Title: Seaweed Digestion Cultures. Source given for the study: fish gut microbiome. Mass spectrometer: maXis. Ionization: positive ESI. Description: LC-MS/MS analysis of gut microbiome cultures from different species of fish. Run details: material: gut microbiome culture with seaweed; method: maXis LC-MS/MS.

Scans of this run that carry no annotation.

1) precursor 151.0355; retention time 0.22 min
86.993 = 100
110.009 = 90
96.989 = 65
128.019 = 49
105.004 = 36
82.015 = 31
111.011 = 17
125.993 = 14
87.995 = 14
129.020 = 13
88.991 = 11
100.025 = 10
146.029 = 8
97.989 = 8
112.007 = 7
98.987 = 6
107.001 = 5
83.016 = 5

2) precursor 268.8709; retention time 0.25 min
98.976 = 100
164.921 = 59
124.990 = 33
96.923 = 24
161.012 = 24
80.948 = 20
131.003 = 18
221.033 = 17
143.001 = 13
82.947 = 9
179.025 = 9
158.999 = 8
84.959 = 8
155.003 = 7
149.010 = 7
224.933 = 6
152.056 = 6
84.082 = 5

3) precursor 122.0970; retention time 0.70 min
105.071 = 100
103.056 = 64
77.039 = 47
79.055 = 37
105.045 = 29
106.074 = 20
78.043 = 13
95.049 = 9
104.059 = 7
106.046 = 5
80.059 = 4
78.985 = 4

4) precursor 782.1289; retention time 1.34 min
144.081 = 100
161.108 = 18
622.028 = 14
145.082 = 6
162.110 = 5
623.030 = 4

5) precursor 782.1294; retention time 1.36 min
144.081 = 100
161.109 = 18
622.031 = 16
145.084 = 12
162.106 = 4
623.032 = 2

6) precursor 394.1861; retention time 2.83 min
244.214 = 100
236.069 = 42
394.185 = 34
114.103 = 31
168.007 = 17
156.114 = 12
238.067 = 12
245.216 = 12
190.064 = 11
227.187 = 10
86.097 = 8
122.001 = 7
170.004 = 6
149.995 = 5
202.192 = 5
162.069 = 5
237.073 = 4
131.129 = 4

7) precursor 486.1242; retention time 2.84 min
244.214 = 100
199.155 = 72
486.124 = 31
245.217 = 22
328.006 = 22
114.102 = 15
86.098 = 14
156.115 = 11
227.188 = 10
412.122 = 10
185.141 = 8
182.125 = 5
213.170 = 5
246.219 = 5

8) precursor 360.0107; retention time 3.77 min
350.228 = 100
341.224 = 63
350.730 = 51
341.723 = 30
332.216 = 28
237.148 = 21
332.721 = 16
323.212 = 14
351.228 = 10
228.140 = 9
187.101 = 8
166.158 = 8
323.716 = 8
314.200 = 6
278.184 = 6
315.191 = 5
196.106 = 5
224.155 = 4

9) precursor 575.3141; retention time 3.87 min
575.313 = 100
572.311 = 6
481.264 = 6
89.060 = 6
572.804 = 5
525.295 = 5
493.259 = 4
437.234 = 4
349.179 = 3
133.087 = 3
350.190 = 3
405.213 = 3
573.312 = 3
569.321 = 3
482.265 = 3
188.100 = 2

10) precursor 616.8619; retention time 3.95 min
540.006 = 100
558.020 = 49
477.993 = 42
455.988 = 28
393.969 = 28
475.993 = 23
415.975 = 19
331.953 = 15
525.288 = 13
89.060 = 12
351.961 = 12
413.982 = 11
329.963 = 9
289.948 = 8
416.959 = 7
291.935 = 6
481.266 = 6
274.933 = 6

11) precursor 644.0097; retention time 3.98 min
641.354 = 100
641.856 = 79
642.357 = 37
644.010 = 9
642.076 = 2

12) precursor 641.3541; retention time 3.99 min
641.352 = 100
481.267 = 8
569.325 = 5
133.086 = 5
638.345 = 4
613.341 = 4
525.297 = 4
305.161 = 4
89.062 = 4
639.359 = 3
526.290 = 3
581.324 = 3
493.263 = 2

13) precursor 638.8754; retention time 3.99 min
133.087 = 100
569.320 = 37
89.060 = 32
625.349 = 25
177.112 = 25
525.300 = 21

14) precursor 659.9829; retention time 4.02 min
133.087 = 100
177.111 = 62
569.318 = 55
481.265 = 38
221.046 = 23
89.061 = 22
525.290 = 21
449.235 = 20
581.313 = 20
625.340 = 19
172.089 = 16

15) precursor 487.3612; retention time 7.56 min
487.360 = 100
375.173 = 25
319.111 = 15
263.047 = 9
376.177 = 6
431.238 = 5
320.111 = 4
264.052 = 2
181.082 = 2
137.058 = 1
123.038 = 1
138.907 = 1
197.075 = 1
393.181 = 1

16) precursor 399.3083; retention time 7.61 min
399.309 = 100
80.948 = 11
123.041 = 8
164.927 = 7
379.313 = 6
237.117 = 4

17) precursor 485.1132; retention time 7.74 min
485.111 = 100
209.079 = 10
181.085 = 8
179.070 = 7
123.043 = 6
193.085 = 6
123.080 = 5
251.126 = 5
237.114 = 4
483.254 = 4
265.107 = 4
111.081 = 4

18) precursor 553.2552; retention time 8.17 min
553.256 = 100
123.043 = 18
550.623 = 18
179.069 = 10
551.634 = 8
181.083 = 7
137.056 = 6
258.818 = 5
419.180 = 5
551.233 = 5
279.121 = 5
250.178 = 5
197.073 = 5
237.106 = 4
311.151 = 4
337.160 = 4
295.112 = 4
90.976 = 4

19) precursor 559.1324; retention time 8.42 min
559.131 = 100
216.928 = 2
123.046 = 2
357.067 = 1
195.101 = 1
223.066 = 1
225.045 = 1
164.078 = 1
557.284 = 1
224.137 = 1
133.101 = 1
286.012 = 1
137.058 = 1

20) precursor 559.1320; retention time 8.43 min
559.131 = 100
237.114 = 3
158.965 = 2
557.409 = 2
226.955 = 2
295.153 = 2
197.078 = 2
253.107 = 2
351.171 = 2
223.088 = 2
165.055 = 2
557.375 = 2
557.248 = 2
179.069 = 2
225.059 = 1
227.037 = 1
123.044 = 1
90.980 = 1

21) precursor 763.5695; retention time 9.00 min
580.506 = 100
704.499 = 75
581.510 = 39
763.569 = 37
705.501 = 25
226.955 = 16
146.982 = 14
123.044 = 14
137.059 = 12
706.521 = 9
216.919 = 8
86.099 = 7
704.616 = 7
761.393 = 7
205.085 = 7
705.616 = 7
309.163 = 6
441.205 = 6

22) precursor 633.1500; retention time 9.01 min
633.149 = 100
123.042 = 2
197.078 = 2
181.084 = 2
357.068 = 1
631.462 = 1
223.097 = 1
184.887 = 1
200.951 = 1
121.064 = 1
361.027 = 1
226.949 = 1
355.073 = 1
216.924 = 1
301.066 = 1
137.055 = 1
285.008 = 1
225.064 = 1

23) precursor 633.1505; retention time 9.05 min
633.149 = 100
123.041 = 9
181.084 = 7
209.079 = 7
631.498 = 6
631.323 = 6
193.088 = 6
137.060 = 6
216.924 = 5
242.844 = 5
184.890 = 5
251.122 = 4
323.145 = 4
295.152 = 4
333.195 = 4
197.076 = 4
630.471 = 4
235.134 = 4

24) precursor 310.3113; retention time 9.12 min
121.103 = 100
121.061 = 80
102.092 = 68
184.887 = 64
253.144 = 49
149.132 = 42
237.111 = 41
195.060 = 40
107.085 = 39
221.113 = 33
310.316 = 32
83.087 = 31

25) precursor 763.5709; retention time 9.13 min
580.508 = 100
763.570 = 47
704.501 = 47
581.510 = 32
705.501 = 31
226.954 = 17
146.981 = 17
195.100 = 8
216.924 = 8
123.042 = 8
706.506 = 7
197.078 = 6
237.109 = 6
293.140 = 6
582.505 = 6
86.098 = 6
209.077 = 6
323.147 = 6

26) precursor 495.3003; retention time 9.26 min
495.301 = 100
237.109 = 23
123.041 = 18
184.891 = 16
193.087 = 12
235.097 = 12
295.155 = 11
109.066 = 11
191.069 = 10
309.133 = 9
90.978 = 9
435.203 = 9
293.135 = 9
493.287 = 9
438.194 = 8
251.128 = 8
235.127 = 8
179.070 = 8

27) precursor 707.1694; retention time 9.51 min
707.168 = 100
179.069 = 2
211.093 = 1
197.079 = 1
123.041 = 1
237.112 = 1
226.951 = 1
181.086 = 1
209.081 = 1
295.149 = 1
223.064 = 1
335.187 = 1
385.182 = 1
307.157 = 1
184.889 = 1
705.500 = 1
311.145 = 1
227.093 = 1

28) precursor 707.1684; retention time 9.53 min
707.169 = 100
123.042 = 8
237.112 = 7
200.952 = 7
293.136 = 6
367.177 = 6
365.167 = 5
137.057 = 5
195.100 = 5
325.163 = 5
705.561 = 4
216.920 = 4
197.080 = 4
295.152 = 4
181.092 = 4
235.137 = 4
179.069 = 4
153.052 = 3

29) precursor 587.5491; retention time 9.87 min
587.548 = 100
585.483 = 8
123.042 = 5
197.079 = 4
193.081 = 4
237.110 = 4
216.922 = 3
209.079 = 3
137.058 = 2
181.084 = 2
200.950 = 2
283.111 = 2
249.108 = 2
529.456 = 2
223.092 = 2
164.083 = 2
267.122 = 2
211.093 = 2

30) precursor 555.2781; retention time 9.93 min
237.110 = 100
123.043 = 91
553.282 = 88
226.949 = 77
179.068 = 75
197.078 = 67
137.057 = 62
235.130 = 59
209.079 = 53
552.634 = 48
181.082 = 48
158.963 = 48
216.924 = 43
179.109 = 42
325.159 = 41
193.086 = 40
251.127 = 40
177.091 = 37

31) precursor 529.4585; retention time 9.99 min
529.460 = 100
527.441 = 17
123.042 = 13
209.079 = 10
137.058 = 6
181.085 = 6
237.110 = 6
193.085 = 6
197.080 = 4
223.093 = 4
526.299 = 4
200.954 = 4
151.075 = 4
251.126 = 4
527.247 = 4
253.111 = 4
179.067 = 3
163.076 = 3

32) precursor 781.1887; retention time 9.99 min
781.186 = 100
237.110 = 14
216.924 = 11
123.042 = 11
323.146 = 11
193.084 = 10
221.117 = 9
137.057 = 8
226.952 = 8
181.085 = 7
158.963 = 7
253.103 = 7
164.082 = 6
779.398 = 6
195.062 = 6
195.100 = 6
251.126 = 6
197.078 = 6

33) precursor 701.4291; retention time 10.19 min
701.429 = 100
123.041 = 18
179.071 = 13
226.949 = 12
195.101 = 11
698.995 = 10
699.490 = 9
237.110 = 9
153.054 = 9
698.476 = 8
699.602 = 8
193.082 = 8
181.083 = 7
265.101 = 6
137.060 = 6
209.080 = 6
327.141 = 5
163.072 = 5

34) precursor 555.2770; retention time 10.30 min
123.042 = 100
237.110 = 72
553.288 = 66
181.084 = 63
137.058 = 62
552.636 = 61
209.078 = 51
226.952 = 48
251.125 = 47
197.079 = 45
158.964 = 41
163.074 = 41
193.084 = 38
555.276 = 37
235.132 = 36
211.093 = 35
179.070 = 35
216.923 = 31

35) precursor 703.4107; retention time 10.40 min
671.384 = 100
672.390 = 49
703.411 = 34
645.370 = 18
673.396 = 13
701.424 = 11
483.233 = 10
701.572 = 9
123.042 = 9
685.404 = 9
216.923 = 8
237.111 = 8
311.149 = 7
686.404 = 6
209.079 = 6
646.369 = 6
647.356 = 6
197.078 = 5

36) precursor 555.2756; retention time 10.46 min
123.042 = 100
237.110 = 80
553.291 = 57
555.277 = 56
195.102 = 53
295.153 = 52
137.058 = 49
251.126 = 48
216.923 = 45
209.078 = 43
552.639 = 42
193.083 = 39
121.063 = 38
181.085 = 36
197.078 = 35
226.953 = 34
179.068 = 33
311.148 = 30

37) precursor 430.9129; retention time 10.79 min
158.964 = 100
90.978 = 82
226.951 = 33
123.043 = 27
429.319 = 23
137.057 = 17
209.078 = 12
375.216 = 11
197.080 = 10
181.084 = 10
429.267 = 9
385.217 = 8
179.069 = 8
211.099 = 8
429.217 = 8
235.132 = 7
295.119 = 7
159.041 = 7

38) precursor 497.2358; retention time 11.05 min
158.965 = 100
123.042 = 82
226.953 = 63
90.977 = 57
237.110 = 49
195.099 = 31
495.250 = 29
251.124 = 25
193.086 = 25
497.235 = 25
137.056 = 25
209.079 = 23
295.155 = 22
235.129 = 21
179.070 = 21
121.062 = 20
223.094 = 19
195.064 = 18

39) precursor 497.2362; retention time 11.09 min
158.966 = 100
226.951 = 69
123.042 = 42
237.112 = 41
181.085 = 36
90.978 = 36
251.126 = 30
195.100 = 30
137.058 = 30
209.079 = 29
495.260 = 28
293.135 = 24
223.094 = 22
235.134 = 21
177.090 = 19
351.176 = 18
179.069 = 16
163.072 = 15

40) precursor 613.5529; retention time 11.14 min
613.552 = 100
123.043 = 11
216.923 = 11
237.109 = 8
295.152 = 8
197.077 = 6
181.082 = 5
226.953 = 5
611.339 = 5
209.079 = 5
195.101 = 5
137.057 = 5
311.146 = 4
158.965 = 4
251.124 = 4
165.052 = 4
235.132 = 3
193.087 = 3

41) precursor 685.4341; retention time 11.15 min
685.433 = 100
216.924 = 19
226.951 = 15
683.625 = 10
158.965 = 9
137.057 = 9
123.041 = 8
181.084 = 8
179.069 = 7
193.083 = 7
237.109 = 7
251.126 = 7
253.107 = 6
218.920 = 6
195.099 = 5
323.150 = 5
381.191 = 5
197.077 = 5

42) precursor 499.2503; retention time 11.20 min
158.964 = 100
226.953 = 68
123.043 = 59
90.977 = 47
237.110 = 44
223.094 = 23
181.083 = 20
197.078 = 20
195.100 = 20
137.057 = 18
251.127 = 18
209.078 = 16
283.112 = 16
497.295 = 15
497.241 = 15
253.138 = 15
295.150 = 15
499.253 = 14

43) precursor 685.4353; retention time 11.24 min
685.435 = 100

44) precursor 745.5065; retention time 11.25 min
83.062 = 100
685.433 = 40
226.951 = 28
686.437 = 20
743.622 = 17
200.951 = 16
216.923 = 13
237.109 = 13
123.044 = 12
209.080 = 8
742.627 = 7
137.058 = 7
311.145 = 7
743.379 = 7
336.928 = 7
193.085 = 6
295.153 = 6
197.079 = 6

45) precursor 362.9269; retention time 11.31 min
90.978 = 100
158.964 = 52
226.951 = 23
307.152 = 22
193.086 = 14
361.151 = 13
237.109 = 11
293.139 = 10
361.269 = 10
305.135 = 9
207.103 = 8
123.042 = 8
191.066 = 7
265.108 = 7
295.115 = 7
361.196 = 7
235.130 = 6
179.070 = 6

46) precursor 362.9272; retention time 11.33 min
90.978 = 100
158.964 = 65
226.952 = 36
307.156 = 26
193.084 = 23
307.118 = 20
361.237 = 20
361.149 = 18
123.042 = 18
237.112 = 13
361.268 = 12
191.066 = 11
305.136 = 11
195.096 = 11
121.062 = 10
109.102 = 9
305.210 = 9
219.100 = 9

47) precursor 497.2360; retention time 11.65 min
158.965 = 100
226.951 = 81
237.110 = 53
90.978 = 49
123.042 = 46
181.082 = 38
195.100 = 26
193.085 = 25
137.057 = 24
197.079 = 24
179.068 = 22
253.105 = 22
495.256 = 21
309.166 = 20
223.096 = 20
235.130 = 19
251.126 = 17
209.080 = 16

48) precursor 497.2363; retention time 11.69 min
158.964 = 100
226.952 = 82
90.977 = 54
123.042 = 39
237.109 = 27
495.260 = 26
137.058 = 24
235.130 = 23
179.068 = 22
197.079 = 22
209.080 = 19
351.178 = 16
181.084 = 16
193.084 = 15
177.089 = 15
251.125 = 14
311.150 = 14
497.236 = 14

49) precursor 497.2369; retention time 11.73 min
158.964 = 100
226.952 = 57
90.978 = 56
123.042 = 46
237.110 = 28
195.100 = 23
179.069 = 22
193.083 = 20
181.083 = 16
209.081 = 15
495.254 = 14
251.126 = 14
223.094 = 13
221.114 = 12
235.131 = 12
235.094 = 12
137.058 = 12
177.091 = 11

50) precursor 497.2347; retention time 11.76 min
158.964 = 100
226.951 = 73
90.978 = 44
123.042 = 40
237.109 = 33
209.078 = 23
495.246 = 20
195.098 = 20
179.070 = 19
181.084 = 19
137.057 = 18
179.105 = 16
221.114 = 15
309.165 = 14
121.062 = 14
193.082 = 12
235.130 = 12
223.092 = 11

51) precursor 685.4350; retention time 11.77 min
685.436 = 100
683.631 = 13
123.041 = 9
226.950 = 6
216.923 = 6
237.108 = 5
137.059 = 5
193.082 = 4
211.093 = 4
209.077 = 4
323.148 = 4
295.151 = 4
223.092 = 4
309.131 = 4
158.965 = 4
181.083 = 4
221.119 = 4
251.126 = 4

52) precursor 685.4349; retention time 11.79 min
685.435 = 100
683.629 = 12
123.043 = 8
237.110 = 8
226.952 = 7
137.058 = 7
216.923 = 6
195.099 = 5
158.966 = 5
295.150 = 5
197.079 = 5
253.106 = 4
311.147 = 4
221.116 = 4
209.077 = 3
683.344 = 3
193.086 = 3
251.092 = 3

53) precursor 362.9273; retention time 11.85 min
90.977 = 100
158.966 = 50
226.952 = 25
307.151 = 17
361.235 = 13
361.151 = 11
179.070 = 11
193.083 = 10
305.138 = 10
305.211 = 9
361.270 = 8
191.068 = 8
307.112 = 7
291.155 = 7
237.111 = 7
123.043 = 6
319.150 = 6
295.158 = 6

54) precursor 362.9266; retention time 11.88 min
90.978 = 100
158.963 = 63
226.954 = 46
361.155 = 17
305.138 = 14
305.209 = 11
193.084 = 11
307.158 = 11
237.112 = 10
121.063 = 9
295.153 = 9
179.069 = 9
361.267 = 8
251.125 = 8
361.195 = 8
307.116 = 8
235.128 = 7
293.139 = 7

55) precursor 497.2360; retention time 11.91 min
158.964 = 100
226.951 = 56
90.978 = 51
123.043 = 33
237.108 = 32
179.068 = 22
181.085 = 20
253.103 = 16
249.110 = 15
209.079 = 15
251.124 = 15
193.083 = 14
163.073 = 13
235.130 = 12
177.090 = 12
195.101 = 11
251.090 = 11
197.079 = 11

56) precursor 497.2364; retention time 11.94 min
158.965 = 100
226.952 = 64
90.978 = 52
237.111 = 31
193.084 = 29
123.043 = 25
253.105 = 18
179.069 = 17
197.079 = 17
495.255 = 17
293.139 = 15
137.057 = 14
235.131 = 13
251.126 = 13
209.078 = 13
295.150 = 11
267.124 = 11
309.169 = 10

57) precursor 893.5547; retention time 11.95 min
539.242 = 100
540.245 = 40
893.554 = 35
615.259 = 21
616.261 = 10
541.248 = 8
614.251 = 2
583.234 = 2
538.232 = 2
617.263 = 2
226.952 = 1
542.241 = 1
584.233 = 1

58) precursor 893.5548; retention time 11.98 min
539.242 = 100
540.245 = 38
893.554 = 35
615.257 = 24
616.262 = 8
541.248 = 7
614.250 = 3
583.233 = 3
538.234 = 2
226.951 = 2
617.266 = 2
584.233 = 1
542.253 = 1

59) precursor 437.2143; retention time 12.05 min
123.044 = 100
435.227 = 89
237.108 = 50
193.085 = 38
209.078 = 38
195.099 = 33
251.126 = 33
177.090 = 31
121.064 = 31
435.271 = 29
162.997 = 28
219.096 = 28
225.076 = 27
90.977 = 27
235.131 = 27
377.191 = 25
169.050 = 24
179.106 = 24
